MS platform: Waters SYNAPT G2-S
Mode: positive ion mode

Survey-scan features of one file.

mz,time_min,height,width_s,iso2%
329.061,7.96,1.2e3,6,-
313.139,7.96,1.2e3,22,-
749.280,7.96,7.6e2,6,-
285.072,7.96,6.3e2,7,-
543.131,7.96,5.3e2,15,-
204.134,7.96,5.1e2,12,-
366.138,7.96,4.3e2,7,-
333.165,7.98,9.5e2,23,-
330.080,7.98,8.4e2,6,-
134.045,7.98,7.7e2,6,-
397.051,7.98,7.6e2,12,-
771.363,7.98,4.7e2,7,-
325.112,7.98,4.6e2,17,-
267.107,7.98,4.5e2,6,-
223.119,8.00,1.9e3,5,-
410.166,8.00,1.6e3,16,-
237.135,8.00,1.1e3,6,-
122.071,8.00,7.1e2,12,-
527.155,8.00,5.7e2,9,-
295.128,8.00,5.1e2,17,-
430.170,8.02,1.4e3,5,-
376.195,8.02,1.1e3,8,-
370.135,8.02,9.5e2,12,-
298.122,8.02,7.8e2,12,-
100.039,8.02,7.2e2,5,-
258.144,8.02,7.2e2,8,-
142.050,8.02,6.3e2,10,-
227.102,8.02,4.9e2,13,-
386.067,8.02,4.7e2,4,-
351.176,8.03,1.6e3,13,-
126.055,8.05,2.3e3,74,-
140.034,8.05,1.4e3,6,-
195.112,8.05,1.3e3,6,-
355.073,8.05,1.2e3,6,-
304.151,8.05,1.1e3,17,-
240.086,8.05,1.1e3,7,-
491.079,8.05,1.0e3,13,-
343.062,8.05,9.6e2,9,-
270.064,8.05,8.0e2,13,-
122.024,8.05,7.0e2,7,-
227.091,8.05,6.6e2,6,-
183.065,8.07,2.2e3,6,-
165.055,8.07,2.0e3,12,-
330.082,8.07,1.1e3,5,-
154.050,8.07,9.4e2,7,-
323.160,8.07,7.8e2,7,-
381.079,8.07,5.8e2,16,-
501.231,8.07,4.4e2,9,-
376.123,8.10,1.6e3,6,-
137.060,8.10,1.1e3,15,-
187.071,8.10,4.5e2,7,-
283.129,8.11,2.3e3,14,-
162.076,8.11,1.2e3,7,-
310.141,8.11,5.1e2,15,-
813.372,8.11,5.0e2,5,-
213.135,8.11,4.4e2,16,-
166.086,8.13,1.2e3,8,-
320.170,8.13,9.2e2,7,-
204.087,8.13,7.9e2,16,-
623.122,8.13,6.7e2,10,-
527.244,8.13,4.3e2,18,-
279.091,8.13,4.3e2,12,-
749.279,8.15,1.0e3,7,-
292.102,8.15,5.9e2,16,-
162.113,8.15,5.1e2,24,-
330.118,8.16,1.7e3,16,-
655.274,8.16,1.4e3,9,-
112.076,8.16,8.6e2,4,-
361.365,8.16,8.2e2,41,-
426.223,8.16,6.6e2,13,-
457.111,8.16,6.2e2,13,-
310.137,8.16,5.7e2,11,-
296.160,8.16,4.6e2,6,-
391.026,8.18,2.5e3,5,-
329.047,8.18,2.2e3,6,-
252.072,8.18,2.0e3,5,-
375.052,8.18,1.9e3,5,-
141.018,8.18,1.4e3,7,-
219.097,8.18,7.2e2,9,-
244.165,8.18,6.9e2,9,-
154.086,8.18,5.6e2,13,-
232.118,8.20,1.2e3,7,-
315.131,8.20,1.2e3,5,-
329.145,8.20,1.0e3,5,-
584.266,8.20,8.4e2,13,-
306.112,8.20,7.0e2,8,-
546.213,8.20,5.2e2,5,-
443.132,8.20,4.7e2,6,-
494.148,8.22,6.0e2,11,-
275.069,8.22,5.2e2,3,-
483.243,8.22,4.9e2,7,-
284.331,8.23,8.9e2,60,-
227.064,8.23,7.2e2,4,-
497.115,8.23,6.0e2,5,-
459.160,8.23,4.4e2,10,-
246.097,8.25,9.1e2,11,-
273.154,8.25,4.5e2,13,-
453.234,8.27,2.4e3,5,-
212.055,8.27,1.9e3,5,-
120.066,8.27,4.6e2,7,-
279.133,8.28,1.1e3,6,-
334.338,8.28,8.5e2,18,-
472.191,8.28,8.0e2,5,-
584.268,8.28,6.1e2,5,-
208.061,8.28,4.4e2,11,-
226.071,8.30,1.4e3,5,-
338.144,8.30,1.4e3,21,-
215.139,8.30,7.9e2,10,-
170.081,8.30,7.5e2,41,-
162.055,8.30,4.8e2,11,-
312.070,8.30,4.5e2,4,-
145.050,8.32,1.1e3,16,-
338.086,8.32,1.1e3,9,-
245.149,8.32,8.8e2,14,-
235.020,8.32,8.7e2,12,-
270.063,8.32,8.2e2,5,-
227.139,8.32,5.2e2,15,-
184.060,8.32,5.1e2,17,-
130.050,8.34,1.6e3,8,-
299.053,8.34,1.4e3,7,-
156.066,8.34,1.3e3,33,-
177.033,8.34,1.3e3,8,-
279.155,8.34,7.3e2,15,-
320.034,8.34,6.9e2,13,-
253.155,8.34,6.8e2,16,-
336.008,8.34,5.3e2,12,-
384.092,8.34,5.0e2,8,-
148.061,8.34,4.6e2,12,-
301.140,8.34,4.4e2,5,-
224.058,8.34,4.3e2,6,-
299.149,8.36,2.3e3,72,-
343.123,8.36,1.3e3,15,-
138.055,8.36,8.2e2,34,-
298.102,8.36,6.9e2,12,-
289.150,8.36,6.4e2,15,-
241.081,8.36,5.4e2,7,-
324.129,8.36,5.3e2,10,-
342.118,8.38,1.7e3,16,-
514.082,8.38,1.5e3,5,-
231.097,8.38,1.1e3,12,-
527.197,8.38,1.0e3,11,-
288.119,8.38,7.7e2,11,-
322.152,8.38,6.3e2,9,-
275.135,8.38,5.6e2,6,-
299.133,8.38,4.4e2,8,-
543.240,8.40,1.1e3,11,-
237.160,8.40,1.1e3,9,-
130.086,8.40,1.1e3,21,-
228.097,8.40,1.0e3,13,-
184.108,8.40,1.0e3,10,-
368.180,8.40,8.8e2,10,-
515.142,8.40,8.6e2,7,-
127.039,8.40,8.3e2,11,-
212.092,8.40,7.3e2,19,-
284.160,8.40,6.8e2,9,-
496.127,8.40,6.7e2,6,-
322.149,8.40,6.5e2,9,-
263.160,8.40,6.4e2,13,-
354.140,8.40,6.1e2,9,-
273.145,8.40,4.4e2,7,-
432.144,8.40,4.3e2,8,-
543.131,8.42,2.1e3,15,18
527.156,8.42,2.0e3,14,-
144.065,8.42,1.5e3,6,-
402.139,8.42,1.1e3,6,-
243.097,8.42,1.0e3,29,-
254.150,8.42,9.9e2,9,-
379.181,8.42,7.0e2,5,-
625.293,8.42,7.0e2,18,-
290.098,8.42,6.9e2,9,-
184.097,8.42,6.4e2,6,-
187.144,8.42,6.2e2,9,-
310.141,8.42,5.8e2,4,-
247.093,8.42,5.5e2,13,-
228.171,8.42,5.4e2,11,-
610.282,8.42,5.3e2,9,-
758.221,8.42,5.3e2,23,52
459.195,8.42,5.1e2,18,-
504.191,8.42,4.9e2,9,-
258.109,8.42,4.5e2,13,-
252.170,8.42,4.4e2,13,-
303.071,8.42,4.3e2,8,-
278.124,8.43,1.7e3,7,-
217.082,8.43,1.4e3,13,-
347.155,8.43,1.4e3,5,-
158.129,8.43,1.2e3,6,-
133.097,8.43,1.1e3,7,-
543.238,8.43,1.1e3,12,-
284.085,8.43,1.1e3,5,-
235.092,8.43,1.1e3,6,-
262.104,8.43,1.0e3,11,-
342.141,8.43,9.5e2,11,-
256.092,8.43,7.6e2,6,-
173.056,8.43,7.6e2,12,-
198.088,8.43,6.0e2,12,-
396.213,8.43,5.9e2,10,-
115.087,8.43,5.6e2,8,-
533.217,8.43,5.1e2,6,-
278.086,8.43,4.7e2,12,-
298.176,8.43,4.4e2,10,-
695.234,8.45,2.6e3,9,-
116.071,8.45,2.2e3,7,-
309.165,8.45,1.8e3,5,-
163.060,8.45,1.5e3,16,-
291.154,8.45,1.2e3,7,-
244.094,8.45,7.6e2,6,-
213.048,8.45,7.0e2,12,-
284.080,8.45,6.6e2,10,-
260.076,8.45,5.2e2,11,-
759.217,8.45,4.6e2,9,-
114.066,8.47,2.1e3,6,-
249.116,8.47,1.1e3,6,-
568.147,8.47,8.7e2,5,-
480.134,8.47,7.7e2,4,-
242.076,8.47,7.4e2,6,-
202.108,8.47,4.7e2,5,-
260.087,8.48,2.2e3,4,-
173.020,8.48,8.8e2,5,-
253.095,8.48,5.7e2,16,-
146.044,8.48,4.6e2,6,-
192.050,8.50,2.1e3,3,-
374.129,8.50,8.8e2,6,-
321.082,8.50,5.6e2,4,-
737.506,8.52,1.1e3,3,-
228.070,8.52,7.8e2,3,-
795.001,8.52,6.7e2,4,-
813.011,8.52,5.9e2,3,-
698.020,8.52,5.9e2,3,-
230.995,8.54,1.3e3,8,-
575.975,8.54,1.1e3,8,-
708.493,8.54,9.7e2,5,-
250.018,8.54,7.4e2,6,-
711.986,8.54,6.8e2,9,-
536.005,8.54,5.8e2,7,-
672.594,8.54,4.7e2,6,-
480.005,8.55,1.3e3,10,-
765.990,8.55,8.7e2,7,-
593.501,8.55,8.1e2,5,-
460.982,8.55,8.0e2,8,-
650.998,8.55,7.9e2,7,-
690.972,8.55,7.9e2,9,-
651.996,8.55,6.2e2,7,-
712.948,8.55,6.0e2,12,-
345.988,8.55,5.2e2,9,-
711.993,8.55,5.0e2,6,-
728.926,8.55,4.6e2,16,-
823.489,8.57,8.0e2,5,-
522.201,8.57,7.5e2,16,-
730.091,8.57,4.5e2,10,-
479.006,8.59,9.1e2,9,-
712.953,8.59,4.9e2,11,-
254.077,8.65,1.6e3,6,-
156.077,8.65,7.4e2,6,-
190.048,8.65,5.6e2,8,-
289.151,8.65,5.4e2,7,-
375.220,8.65,4.7e2,7,-
575.979,8.65,4.4e2,5,-
253.093,8.67,1.1e3,6,-
284.329,8.67,6.3e2,13,-
683.979,8.67,5.3e2,11,-
354.139,8.67,4.5e2,17,-
453.991,8.68,6.4e2,5,-
263.013,8.68,5.7e2,14,-
638.490,8.68,5.5e2,5,-
568.988,8.68,4.7e2,6,-
753.484,8.68,4.4e2,11,-
122.027,8.70,1.5e3,8,-
195.026,8.70,1.1e3,8,-
310.171,8.70,7.1e2,5,-
798.968,8.70,5.3e2,6,-
153.999,8.70,5.1e2,11,-
375.224,8.70,4.7e2,12,-
639.491,8.70,4.4e2,8,-
334.142,8.72,8.3e2,5,-
610.282,8.72,6.1e2,10,-
363.166,8.74,6.8e2,5,-
335.073,8.75,8.4e2,5,-
287.131,8.75,6.3e2,9,-
273.144,8.77,5.8e2,10,-
273.120,8.79,5.0e2,9,-
347.121,8.79,4.7e2,5,-
203.066,8.80,2.3e3,6,-
221.077,8.80,1.9e3,6,-
106.050,8.80,7.6e2,7,-
186.039,8.80,5.8e2,5,-
130.050,8.82,2.4e3,5,-
158.093,8.82,8.7e2,15,-
262.104,8.82,8.1e2,9,-
225.088,8.82,7.3e2,5,-
243.058,8.82,6.8e2,5,-
175.071,8.82,6.6e2,6,-
266.076,8.82,4.4e2,12,-
262.140,8.84,9.8e2,6,-
206.045,8.84,6.6e2,22,-
262.102,8.84,5.4e2,15,-
116.071,8.86,2.5e3,15,-
259.141,8.86,7.3e2,9,-
209.059,8.86,7.0e2,9,-
472.156,8.86,6.6e2,5,-
295.094,8.86,6.4e2,5,-
333.166,8.86,6.2e2,6,-
408.053,8.86,5.6e2,12,-
298.103,8.86,5.2e2,7,-
280.188,8.86,4.5e2,8,-
260.088,8.87,2.4e3,5,-
267.134,8.87,1.6e3,20,-
120.011,8.87,9.3e2,18,-
248.087,8.87,8.2e2,8,-
114.066,8.87,8.1e2,5,-
284.086,8.87,5.8e2,13,-
230.078,8.87,5.4e2,7,-
332.145,8.90,1.2e3,5,-
277.139,8.90,1.1e3,10,16
172.108,8.90,7.9e2,22,-
243.042,8.90,4.8e2,8,-
279.685,8.92,2.3e3,17,-
259.128,8.92,2.0e3,9,-
364.063,8.92,1.9e3,13,-
361.366,8.92,8.9e2,46,-
337.172,8.92,5.3e2,17,-
511.116,8.92,4.8e2,5,-
421.084,8.92,4.7e2,12,-
328.126,8.94,1.0e3,6,-
443.165,8.94,6.0e2,4,-
315.129,8.94,5.4e2,7,-
533.222,8.94,4.4e2,7,-
568.213,8.94,4.3e2,3,-
362.155,8.95,7.0e2,5,-
110.060,8.95,6.8e2,14,-
426.061,8.95,5.4e2,14,-
242.077,8.95,5.1e2,8,-
133.097,8.95,4.8e2,20,-
347.157,8.97,1.1e3,9,-
247.105,8.97,8.5e2,11,-
237.160,8.97,4.9e2,15,-
358.135,8.97,4.3e2,10,-
604.253,8.99,5.9e2,4,-
399.163,8.99,5.0e2,12,-
180.102,9.00,2.3e3,10,-
319.124,9.00,1.3e3,10,-
287.966,9.00,9.1e2,5,-
238.155,9.00,8.3e2,13,-
147.076,9.00,6.2e2,4,-
361.208,9.00,4.9e2,19,-
213.051,9.00,4.3e2,10,-
263.080,9.02,7.2e2,10,-
405.160,9.02,5.3e2,7,-
236.149,9.02,5.1e2,34,-
298.097,9.04,2.2e3,13,-
563.229,9.04,5.9e2,5,-
673.278,9.04,5.1e2,7,-
264.090,9.04,5.0e2,11,-
136.062,9.06,7.8e2,16,-
124.087,9.06,6.6e2,17,-
380.095,9.07,4.9e2,6,-
268.165,9.09,2.4e3,12,-
279.154,9.09,2.1e3,20,-
428.175,9.09,1.6e3,6,-
303.064,9.09,6.1e2,12,-
240.142,9.09,5.6e2,16,-
165.055,9.09,5.0e2,8,-
293.169,9.09,4.8e2,9,-
408.160,9.09,4.8e2,13,-
243.134,9.09,4.7e2,33,-
410.165,9.11,9.2e2,12,-
128.071,9.11,7.7e2,20,-
321.075,9.11,7.2e2,4,-
256.081,9.11,5.0e2,14,-
124.039,9.11,4.5e2,6,-
458.128,9.12,7.7e2,9,-
142.050,9.12,6.7e2,7,-
369.040,9.12,4.8e2,11,-
749.279,9.14,7.6e2,8,-
189.086,9.14,6.4e2,6,-
152.057,9.14,5.4e2,5,-
478.107,9.14,5.0e2,6,-
406.168,9.14,4.9e2,6,-
271.037,9.17,1.3e3,7,-
140.016,9.17,6.5e2,6,-
253.154,9.17,5.5e2,28,-
272.076,9.17,4.9e2,6,-
610.194,9.17,4.6e2,10,-
184.060,9.17,4.3e2,14,-
307.059,9.19,2.4e3,6,-
290.086,9.19,2.1e3,12,-
308.097,9.19,1.3e3,12,-
214.016,9.19,1.3e3,6,-
672.193,9.19,1.0e3,10,-
688.168,9.19,9.0e2,12,-
470.149,9.19,8.4e2,10,-
349.135,9.19,6.8e2,13,-
284.025,9.19,6.5e2,11,-
321.128,9.19,5.9e2,7,-
261.053,9.19,5.9e2,9,-
218.045,9.19,5.6e2,8,-
197.045,9.19,5.6e2,6,-
304.161,9.19,5.0e2,9,-
385.145,9.19,4.8e2,13,-
198.076,9.19,4.7e2,28,-
237.090,9.19,4.6e2,7,-
